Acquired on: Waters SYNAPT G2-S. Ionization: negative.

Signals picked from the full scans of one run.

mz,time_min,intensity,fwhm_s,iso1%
428.201,7.33,5.9e2,20,-
323.218,7.33,4.5e2,17,-
481.234,7.42,2.8e3,17,-
433.273,7.42,1.8e3,20,-
291.156,7.42,1.4e3,20,-
307.150,7.42,1.3e3,24,-
197.153,7.42,1.3e3,20,-
457.272,7.42,1.3e3,41,46
479.257,7.42,1.0e3,41,-
679.352,7.42,8.8e2,22,-
267.157,7.42,8.4e2,37,-
418.215,7.42,7.4e2,25,-
515.312,7.42,6.8e2,25,-
439.150,7.47,3.2e3,20,-
269.172,7.47,3.1e3,17,-
393.185,7.47,2.3e3,24,38
427.209,7.47,2.1e3,20,-
459.251,7.47,2.0e3,29,-
281.172,7.47,1.3e3,54,-
389.263,7.47,1.2e3,17,-
335.182,7.47,1.1e3,12,-
359.201,7.47,9.7e2,32,-
279.156,7.47,7.1e2,32,-
470.274,7.47,3.9e2,37,-
521.228,7.47,3.8e2,17,-
595.337,7.55,2.3e3,17,-
477.239,7.55,1.8e3,29,-
377.227,7.55,1.7e3,17,-
351.176,7.55,1.2e3,33,-
371.201,7.55,1.1e3,24,-
209.153,7.55,1.0e3,32,-
524.257,7.55,9.8e2,22,-
358.164,7.55,9.8e2,17,-
471.287,7.55,9.8e2,29,-
383.201,7.55,7.8e2,28,-
447.251,7.61,3.2e3,36,23
361.217,7.61,2.7e3,17,-
277.139,7.61,2.1e3,22,-
385.182,7.61,8.7e2,24,-
211.168,7.61,5.7e2,24,-
539.271,7.61,4.8e2,33,-
473.265,7.69,2.6e3,20,32
425.246,7.69,2.2e3,20,-
341.192,7.69,2.0e3,28,-
409.180,7.69,1.5e3,24,-
174.955,7.69,1.2e3,86,-
280.611,7.69,1.1e3,15,-
221.153,7.69,8.7e2,32,-
483.286,7.69,8.4e2,44,-
459.288,7.69,8.0e2,25,-
130.966,7.69,6.7e2,57,-
146.960,7.69,3.8e2,41,-
233.153,7.69,3.8e2,40,-
423.268,7.69,3.7e2,40,-
391.279,7.75,3.1e3,28,-
213.148,7.75,2.7e3,12,-
425.210,7.75,2.2e3,25,-
393.166,7.75,1.2e3,32,-
379.207,7.75,8.3e2,24,-
417.187,7.75,8.0e2,15,-
462.261,7.75,6.8e2,20,37
333.203,7.75,4.2e2,33,-
212.001,7.75,4.0e2,56,-
489.266,7.75,3.8e2,45,-
311.219,7.75,3.7e2,12,-
315.250,7.81,1.5e3,15,-
600.215,7.81,1.1e3,24,-
283.188,7.81,5.9e2,28,-
383.235,7.81,3.8e2,36,-
295.187,7.81,3.6e2,28,-
239.901,7.81,2.5e2,48,-
421.178,7.81,2.3e2,17,-
441.245,7.89,1.4e3,20,-
480.269,7.89,9.7e2,28,-
399.267,7.89,4.2e2,28,-
307.188,7.89,3.5e2,48,-
409.217,7.89,2.6e2,23,-
365.230,7.89,2.0e2,21,-
385.217,7.95,1.5e3,16,-
473.303,7.95,6.2e2,28,-
425.284,7.95,3.6e2,28,-
280.619,8.03,1.6e3,36,34
373.219,8.03,9.3e2,16,-
265.179,8.03,6.0e2,20,-
271.061,8.08,1.0e3,15,-
191.018,8.08,1.8e2,23,-
297.203,8.16,2.7e2,25,-
529.295,8.22,6.8e2,20,-
194.923,8.22,3.9e2,23,-
315.250,8.28,2.4e3,15,-
343.244,8.28,1.8e3,12,-
411.231,8.28,5.9e2,28,-
229.179,8.28,3.5e2,31,-
196.903,8.28,2.7e2,56,-
266.149,8.36,5.6e2,89,-
146.938,8.36,4.7e2,73,-
118.930,8.36,3.1e2,25,-
306.917,8.36,1.6e2,23,-
287.610,8.41,3.4e2,36,-
573.170,8.49,2.4e3,16,-
